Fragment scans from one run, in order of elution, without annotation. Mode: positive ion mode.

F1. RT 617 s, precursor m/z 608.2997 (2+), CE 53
239.106 <100%>
477.205 <9%>
240.108 <8%>

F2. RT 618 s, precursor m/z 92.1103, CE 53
92.110 <100%>
56.013 <28%>
74.087 <8%>
83.060 <5%>
73.084 <2%>
85.075 <2%>
58.028 <2%>
64.927 <2%>

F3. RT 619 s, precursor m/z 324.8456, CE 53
235.050 <100%>
62.929 <94%>
212.034 <90%>
301.829 <52%>
64.927 <43%>
278.814 <41%>
214.032 <40%>
237.066 <39%>
237.048 <35%>
324.845 <23%>

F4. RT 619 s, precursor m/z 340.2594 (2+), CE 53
100.112 <100%>
276.728 <78%>
340.259 <73%>
210.149 <56%>
343.306 <45%>
227.175 <34%>
182.154 <31%>
277.229 <30%>
213.178 <28%>
209.165 <26%>

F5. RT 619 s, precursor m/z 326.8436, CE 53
237.048 <100%>
64.927 <79%>
214.032 <69%>
303.828 <42%>
239.064 <33%>
280.812 <31%>
326.844 <26%>
62.929 <18%>
189.881 <17%>
238.051 <11%>

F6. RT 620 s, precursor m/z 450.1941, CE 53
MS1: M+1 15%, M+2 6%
212.095 <100%>
232.998 <8%>
213.098 <8%>
62.929 <8%>
58.065 <7%>
235.050 <5%>

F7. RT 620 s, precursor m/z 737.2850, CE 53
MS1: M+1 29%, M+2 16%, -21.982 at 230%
261.088 <100%>
499.187 <18%>
262.091 <8%>
302.115 <4%>

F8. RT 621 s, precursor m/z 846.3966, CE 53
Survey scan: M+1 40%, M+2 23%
239.106 <100%>
477.205 <17%>
70.065 <9%>
240.109 <8%>
261.088 <6%>
97.076 <5%>

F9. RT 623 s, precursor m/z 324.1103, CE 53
62.929 <100%>
301.830 <71%>
278.814 <60%>
235.050 <58%>
212.034 <53%>
299.831 <34%>
187.883 <32%>
276.815 <27%>
189.881 <27%>
237.066 <27%>

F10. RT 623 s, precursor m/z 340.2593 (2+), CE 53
100.112 <100%>
276.728 <88%>
340.259 <77%>
210.149 <63%>
343.306 <51%>
227.175 <38%>
182.154 <35%>
277.229 <32%>
213.178 <29%>
452.360 <28%>

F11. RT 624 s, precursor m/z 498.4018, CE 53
261.088 <100%>
453.344 <8%>

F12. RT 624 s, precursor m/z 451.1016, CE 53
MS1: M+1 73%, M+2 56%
212.095 <100%>
213.098 <10%>
62.929 <10%>
232.998 <9%>
235.050 <9%>
58.065 <7%>
214.090 <4%>

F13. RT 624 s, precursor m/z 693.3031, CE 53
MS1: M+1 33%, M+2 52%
300.020 <100%>
302.017 <10%>
301.023 <9%>
70.065 <5%>
82.065 <5%>
98.084 <4%>
92.060 <4%>

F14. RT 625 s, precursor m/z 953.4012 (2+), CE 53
239.106 <100%>
477.205 <34%>
240.109 <7%>
478.208 <6%>

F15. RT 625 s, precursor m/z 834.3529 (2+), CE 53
239.106 <100%>
477.205 <25%>
240.109 <8%>
478.208 <5%>

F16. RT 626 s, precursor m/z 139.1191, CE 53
92.110 <100%>

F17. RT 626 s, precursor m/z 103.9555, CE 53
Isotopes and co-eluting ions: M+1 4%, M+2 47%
62.929 <100%>

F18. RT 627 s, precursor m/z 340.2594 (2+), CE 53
100.112 <100%>
276.728 <82%>
340.259 <65%>
210.149 <55%>
343.306 <46%>
277.229 <37%>
182.154 <33%>
227.175 <32%>
213.178 <27%>
452.359 <26%>

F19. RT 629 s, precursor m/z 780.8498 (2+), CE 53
239.106 <100%>
543.115 <25%>
477.205 <25%>
542.118 <15%>
305.015 <14%>
541.117 <12%>
240.109 <9%>
303.017 <8%>
304.018 <6%>
302.019 <5%>

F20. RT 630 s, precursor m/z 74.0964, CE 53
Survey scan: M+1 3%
74.096 <100%>

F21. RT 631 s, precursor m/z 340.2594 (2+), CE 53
100.112 <100%>
276.728 <82%>
340.259 <69%>
210.149 <57%>
343.306 <45%>
227.175 <36%>
182.154 <33%>
277.229 <31%>
452.360 <28%>
213.178 <25%>

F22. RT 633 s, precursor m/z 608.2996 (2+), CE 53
239.106 <100%>
261.088 <9%>
477.204 <8%>
240.109 <8%>

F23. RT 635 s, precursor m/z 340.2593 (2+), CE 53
100.112 <100%>
276.728 <81%>
340.259 <70%>
210.149 <52%>
343.306 <45%>
182.154 <35%>
227.175 <31%>
213.178 <29%>
277.229 <28%>
452.360 <24%>

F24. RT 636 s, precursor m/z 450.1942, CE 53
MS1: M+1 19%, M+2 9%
212.095 <100%>
213.098 <8%>
58.065 <7%>

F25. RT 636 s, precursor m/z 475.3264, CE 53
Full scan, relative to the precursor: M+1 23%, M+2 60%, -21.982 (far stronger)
239.105 <100%>
70.065 <6%>

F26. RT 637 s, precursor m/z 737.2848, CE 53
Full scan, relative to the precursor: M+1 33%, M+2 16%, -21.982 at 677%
261.088 <100%>
499.187 <18%>
262.091 <8%>
302.114 <4%>

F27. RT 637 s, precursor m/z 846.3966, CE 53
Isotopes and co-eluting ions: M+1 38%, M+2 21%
239.106 <100%>
477.205 <18%>
70.065 <9%>
240.109 <8%>
261.088 <5%>

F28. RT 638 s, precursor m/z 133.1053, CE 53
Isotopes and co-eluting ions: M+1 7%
86.097 <100%>
69.070 <12%>
87.100 <7%>

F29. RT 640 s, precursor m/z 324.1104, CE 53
301.830 <100%>
62.929 <99%>
278.814 <74%>
299.831 <41%>
187.883 <39%>
235.050 <33%>
189.881 <33%>
276.815 <32%>
212.034 <31%>
64.927 <24%>

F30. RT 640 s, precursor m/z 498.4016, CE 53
261.088 <100%>
453.344 <16%>

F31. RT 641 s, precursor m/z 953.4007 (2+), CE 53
239.106 <100%>
477.205 <34%>
240.109 <7%>
478.208 <6%>

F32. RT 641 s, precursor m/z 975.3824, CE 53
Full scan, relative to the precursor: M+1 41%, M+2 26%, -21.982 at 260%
261.088 <100%>
499.187 <55%>
500.190 <9%>
262.091 <7%>
302.115 <4%>

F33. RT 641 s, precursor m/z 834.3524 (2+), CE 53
239.106 <100%>
477.205 <25%>
240.109 <8%>
478.209 <5%>

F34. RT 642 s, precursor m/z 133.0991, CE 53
86.097 <100%>
69.070 <12%>
87.100 <7%>

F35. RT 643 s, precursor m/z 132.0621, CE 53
86.097 <100%>
69.070 <12%>
87.100 <5%>

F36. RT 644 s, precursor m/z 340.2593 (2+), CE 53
100.112 <100%>
276.728 <85%>
340.259 <68%>
210.149 <58%>
343.306 <48%>
227.175 <39%>
277.229 <38%>
182.154 <32%>
452.359 <26%>
213.178 <26%>

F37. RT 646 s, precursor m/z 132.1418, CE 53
86.096 <100%>
69.070 <11%>
87.100 <7%>

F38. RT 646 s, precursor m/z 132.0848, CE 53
86.096 <100%>
69.070 <12%>
87.100 <6%>

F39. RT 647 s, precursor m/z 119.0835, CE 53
58.065 <100%>
59.073 <39%>

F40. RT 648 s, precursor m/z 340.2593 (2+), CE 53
100.112 <100%>
276.728 <85%>
340.259 <66%>
210.149 <56%>
343.307 <42%>
227.175 <33%>
277.229 <30%>
182.154 <28%>
209.165 <27%>
452.359 <26%>

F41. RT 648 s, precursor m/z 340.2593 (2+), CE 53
100.112 <100%>
276.728 <78%>
340.259 <61%>
210.149 <56%>
343.306 <41%>
277.229 <32%>
227.175 <32%>
182.154 <31%>
213.178 <26%>
452.359 <24%>

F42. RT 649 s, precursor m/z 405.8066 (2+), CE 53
340.259 <100%>
86.097 <71%>
132.102 <59%>
100.112 <40%>
340.761 <36%>
239.106 <28%>
210.149 <25%>
276.728 <22%>
679.508 <22%>
240.109 <17%>

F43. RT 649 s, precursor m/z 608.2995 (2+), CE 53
239.106 <100%>
477.205 <10%>
240.109 <9%>
300.020 <7%>
97.076 <4%>

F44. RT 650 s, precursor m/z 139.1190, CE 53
92.110 <100%>
74.087 <11%>

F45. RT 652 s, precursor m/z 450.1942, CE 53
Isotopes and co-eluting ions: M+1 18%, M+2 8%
212.095 <100%>
213.098 <7%>
58.065 <7%>

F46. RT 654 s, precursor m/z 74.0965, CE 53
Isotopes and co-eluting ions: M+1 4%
74.096 <100%>

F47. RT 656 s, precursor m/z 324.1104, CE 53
301.829 <100%>
62.929 <100%>
278.813 <74%>
299.831 <43%>
187.883 <42%>
276.815 <34%>
189.881 <34%>
64.927 <26%>
235.050 <22%>
212.034 <19%>

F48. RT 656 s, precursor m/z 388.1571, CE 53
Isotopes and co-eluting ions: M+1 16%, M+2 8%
239.106 <100%>
240.109 <10%>
70.065 <7%>
131.118 <5%>

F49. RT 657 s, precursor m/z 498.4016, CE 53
261.088 <100%>
453.344 <16%>
454.346 <5%>
100.112 <4%>

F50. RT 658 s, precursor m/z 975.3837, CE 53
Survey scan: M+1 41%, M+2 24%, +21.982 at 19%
261.088 <100%>
499.187 <49%>
500.190 <9%>
262.091 <7%>
92.058 <5%>
302.115 <5%>

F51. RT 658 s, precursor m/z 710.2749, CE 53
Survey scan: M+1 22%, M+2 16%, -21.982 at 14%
234.077 <100%>
300.020 <32%>
144.993 <19%>
472.177 <15%>
261.088 <8%>
235.080 <6%>
112.073 <5%>

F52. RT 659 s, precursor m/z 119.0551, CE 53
58.065 <100%>
59.073 <38%>
119.055 <14%>
72.081 <11%>

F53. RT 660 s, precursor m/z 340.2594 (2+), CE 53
100.112 <100%>
340.259 <87%>
276.728 <81%>
210.149 <57%>
343.306 <48%>
227.175 <34%>
182.154 <33%>
452.359 <30%>
277.229 <27%>
213.178 <27%>

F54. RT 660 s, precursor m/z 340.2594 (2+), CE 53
100.112 <100%>
276.728 <70%>
340.259 <70%>
210.149 <52%>
343.306 <43%>
227.175 <33%>
182.154 <32%>
277.229 <30%>
452.359 <24%>
213.178 <24%>

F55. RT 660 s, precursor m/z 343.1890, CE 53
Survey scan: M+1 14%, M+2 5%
212.095 <100%>
213.098 <8%>
239.106 <7%>
58.065 <7%>
253.006 <6%>
62.929 <6%>
211.980 <6%>
212.059 <4%>

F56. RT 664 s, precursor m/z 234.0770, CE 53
210.899 <100%>
187.883 <83%>
62.929 <75%>
169.872 <7%>
192.888 <6%>

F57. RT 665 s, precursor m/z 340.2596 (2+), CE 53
100.112 <100%>
276.728 <69%>
340.259 <66%>
210.149 <56%>
343.306 <47%>
277.229 <35%>
182.154 <34%>
227.175 <31%>
452.359 <26%>
213.178 <24%>

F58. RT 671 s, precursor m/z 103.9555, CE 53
61.011 <100%>
56.050 <24%>
62.929 <12%>

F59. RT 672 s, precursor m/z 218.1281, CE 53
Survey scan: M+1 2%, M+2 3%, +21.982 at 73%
200.105 <100%>
156.087 <56%>
127.089 <24%>
98.078 <20%>
124.084 <15%>
155.111 <11%>
126.081 <10%>
199.101 <9%>
154.103 <8%>
171.119 <7%>

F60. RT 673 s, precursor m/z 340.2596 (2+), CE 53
100.112 <100%>
276.728 <84%>
340.259 <74%>
210.149 <56%>
343.307 <46%>
227.175 <38%>
182.154 <32%>
277.229 <31%>
213.178 <29%>
452.359 <27%>

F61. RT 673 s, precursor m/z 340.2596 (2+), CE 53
100.112 <100%>
276.728 <82%>
340.259 <76%>
210.149 <54%>
343.306 <43%>
227.175 <37%>
182.154 <32%>
277.229 <32%>
452.359 <29%>
213.178 <25%>

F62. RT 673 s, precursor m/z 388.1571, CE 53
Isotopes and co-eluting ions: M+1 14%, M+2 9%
239.106 <100%>
240.109 <9%>
70.065 <7%>
131.118 <4%>

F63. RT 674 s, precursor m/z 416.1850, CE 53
212.095 <100%>
392.760 <27%>
62.929 <16%>
64.927 <16%>
369.744 <14%>
189.881 <14%>
280.812 <11%>
303.828 <10%>
278.814 <9%>
301.829 <9%>

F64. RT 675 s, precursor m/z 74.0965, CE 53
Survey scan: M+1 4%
74.096 <100%>

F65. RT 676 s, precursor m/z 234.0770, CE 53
210.899 <100%>
187.883 <84%>
62.929 <77%>
169.872 <7%>
192.888 <6%>
234.077 <6%>

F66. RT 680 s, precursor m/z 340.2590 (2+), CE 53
100.112 <100%>
276.728 <66%>
340.259 <61%>
210.149 <51%>
343.307 <44%>
182.154 <33%>
277.229 <32%>
227.175 <30%>
213.178 <28%>
209.165 <25%>

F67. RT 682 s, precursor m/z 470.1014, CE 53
453.343 <100%>
100.112 <29%>
209.165 <24%>
210.149 <23%>
454.346 <22%>
435.333 <11%>
226.191 <7%>
336.228 <5%>
326.280 <5%>
182.154 <5%>

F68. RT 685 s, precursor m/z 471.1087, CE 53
453.343 <100%>
454.347 <35%>
100.112 <30%>
210.149 <22%>
209.165 <22%>
435.333 <10%>
226.191 <7%>
326.280 <5%>
336.227 <5%>
455.349 <5%>

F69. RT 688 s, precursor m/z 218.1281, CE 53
200.105 <100%>
156.087 <56%>
127.089 <23%>
98.078 <17%>
124.084 <14%>
155.111 <10%>
126.081 <9%>
199.101 <8%>
154.104 <7%>
171.119 <7%>

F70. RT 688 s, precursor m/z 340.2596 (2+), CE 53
100.112 <100%>
276.728 <78%>
340.259 <77%>
210.149 <55%>
343.306 <46%>
227.175 <34%>
182.154 <30%>
277.229 <28%>
213.178 <27%>
452.359 <25%>

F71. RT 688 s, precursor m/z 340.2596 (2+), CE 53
100.112 <100%>
340.259 <91%>
276.728 <84%>
210.149 <63%>
343.306 <46%>
227.175 <38%>
182.154 <35%>
277.229 <34%>
452.360 <26%>
213.178 <25%>

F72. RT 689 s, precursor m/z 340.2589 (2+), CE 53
100.112 <100%>
276.728 <58%>
210.149 <58%>
277.229 <51%>
340.259 <51%>
343.306 <42%>
227.175 <34%>
182.154 <31%>
213.178 <24%>
209.165 <22%>

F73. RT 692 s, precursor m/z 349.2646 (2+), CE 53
100.112 <100%>
340.259 <82%>
276.728 <81%>
210.149 <58%>
343.307 <50%>
349.265 <33%>
182.154 <32%>
55.055 <30%>
277.229 <29%>
227.175 <28%>

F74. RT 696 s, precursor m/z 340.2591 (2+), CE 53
100.112 <100%>
340.259 <82%>
276.728 <81%>
210.149 <58%>
343.307 <50%>
227.175 <35%>
182.154 <34%>
277.229 <34%>
213.178 <27%>
452.360 <27%>

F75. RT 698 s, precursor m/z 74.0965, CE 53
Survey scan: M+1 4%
74.097 <100%>

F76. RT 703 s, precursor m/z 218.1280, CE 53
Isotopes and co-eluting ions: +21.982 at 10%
200.105 <100%>
156.087 <55%>
127.089 <22%>
98.078 <17%>
124.084 <15%>
70.065 <10%>
155.111 <9%>
126.081 <8%>
199.101 <8%>
154.103 <7%>

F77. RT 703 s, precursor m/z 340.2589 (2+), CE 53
100.112 <100%>
340.259 <87%>
276.728 <72%>
210.149 <57%>
343.306 <46%>
227.175 <38%>
182.154 <33%>
213.178 <30%>
452.360 <27%>
277.229 <27%>

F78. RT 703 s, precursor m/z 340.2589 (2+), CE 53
100.112 <100%>
340.259 <83%>
276.728 <75%>
210.149 <54%>
343.307 <47%>
182.154 <35%>
227.175 <32%>
213.178 <29%>
277.229 <28%>
209.165 <24%>

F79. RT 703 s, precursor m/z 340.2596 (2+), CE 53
100.112 <100%>
210.149 <55%>
276.728 <52%>
277.229 <47%>
340.259 <46%>
343.306 <39%>
182.154 <30%>
227.175 <29%>
209.165 <21%>
213.178 <21%>

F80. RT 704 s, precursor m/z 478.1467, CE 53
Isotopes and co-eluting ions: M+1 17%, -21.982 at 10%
234.077 <100%>
144.993 <28%>
56.965 <9%>
112.073 <8%>
235.080 <6%>
72.081 <5%>
331.071 <5%>
333.031 <4%>

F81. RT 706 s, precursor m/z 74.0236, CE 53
74.096 <100%>
74.024 <1%>

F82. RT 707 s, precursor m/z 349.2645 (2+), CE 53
100.112 <100%>
276.728 <75%>
340.260 <64%>
210.149 <48%>
343.306 <43%>
203.048 <32%>
340.760 <29%>
349.266 <27%>
55.054 <27%>
227.176 <26%>

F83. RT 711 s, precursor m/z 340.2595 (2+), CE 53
100.112 <100%>
340.259 <77%>
276.728 <74%>
210.149 <54%>
343.306 <47%>
227.175 <36%>
182.154 <36%>
277.229 <27%>
452.359 <25%>
213.178 <25%>

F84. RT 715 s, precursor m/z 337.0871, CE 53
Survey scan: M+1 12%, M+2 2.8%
191.029 <100%>
62.982 <35%>
62.929 <8%>
64.927 <7%>
192.032 <6%>
235.913 <6%>
92.058 <5%>
244.133 <5%>
169.086 <5%>
283.132 <4%>

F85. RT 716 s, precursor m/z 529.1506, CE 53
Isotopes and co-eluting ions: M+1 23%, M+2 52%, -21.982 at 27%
234.077 <100%>
412.070 <33%>
144.993 <23%>
368.043 <11%>
251.972 <10%>
413.070 <7%>
235.080 <6%>
84.081 <6%>
112.073 <5%>
92.060 <5%>

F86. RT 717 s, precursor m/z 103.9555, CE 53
58.065 <100%>
62.929 <32%>

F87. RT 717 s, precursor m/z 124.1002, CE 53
77.091 <100%>
59.068 <18%>
64.927 <15%>

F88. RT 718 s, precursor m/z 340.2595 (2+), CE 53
340.259 <100%>
100.112 <96%>
276.728 <84%>
210.149 <57%>
343.306 <53%>
227.175 <36%>
182.154 <30%>
213.178 <29%>
277.229 <28%>
452.359 <25%>

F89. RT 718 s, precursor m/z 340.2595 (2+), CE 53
100.112 <100%>
340.259 <89%>
276.728 <68%>
210.149 <56%>
343.306 <45%>
227.175 <33%>
213.178 <29%>
182.154 <27%>
277.229 <26%>
452.359 <24%>

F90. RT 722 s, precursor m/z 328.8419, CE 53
212.095 <100%>
58.065 <7%>
213.098 <6%>
64.927 <5%>
305.826 <5%>
72.081 <4%>
328.842 <4%>

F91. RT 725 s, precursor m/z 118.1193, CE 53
72.081 <100%>
73.084 <5%>

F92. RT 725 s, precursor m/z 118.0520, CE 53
72.081 <100%>
73.084 <5%>

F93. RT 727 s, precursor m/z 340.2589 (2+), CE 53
100.112 <100%>
340.259 <78%>
276.728 <74%>
210.149 <57%>
343.306 <49%>
227.175 <39%>
182.154 <35%>
277.230 <34%>
452.360 <27%>
213.178 <25%>

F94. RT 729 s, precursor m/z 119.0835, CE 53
72.081 <100%>
73.084 <6%>
55.054 <5%>

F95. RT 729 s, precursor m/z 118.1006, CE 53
72.081 <100%>
73.084 <5%>

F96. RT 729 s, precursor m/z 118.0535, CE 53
72.081 <100%>
73.084 <5%>

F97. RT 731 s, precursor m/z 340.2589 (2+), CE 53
100.112 <100%>
276.728 <95%>
340.259 <88%>
210.149 <62%>
343.307 <47%>
227.175 <42%>
213.178 <33%>
182.154 <33%>
277.229 <31%>
452.359 <28%>

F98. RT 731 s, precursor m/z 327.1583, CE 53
212.095 <100%>
303.828 <71%>
64.927 <46%>
280.812 <43%>
189.881 <24%>
62.929 <23%>
191.879 <14%>
212.897 <14%>
213.099 <8%>
58.065 <8%>

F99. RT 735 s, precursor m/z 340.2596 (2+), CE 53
100.112 <100%>
276.728 <73%>
340.259 <67%>
210.149 <55%>
227.175 <44%>
343.307 <44%>
182.154 <30%>
277.229 <30%>
213.178 <27%>
452.360 <24%>

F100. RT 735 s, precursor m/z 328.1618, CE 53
212.095 <100%>
303.828 <9%>
213.098 <8%>
64.927 <7%>
58.065 <7%>
280.812 <7%>
214.090 <4%>

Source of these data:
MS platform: Thermo Q Exactive Orbitrap
Sample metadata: method: MS/MS positive mode; run type: pooled QC; chromatography: HILIC; SeQuant ZIC-pHILIC (150 x 4.2 mm, 5 um); material: Cultured cells
Study: Chemoresistant Cancer Cell Lines are Characterized by Migratory, Amino Acid Metabolism, Protein Catabolism and IFN1 Signalling Perturbations
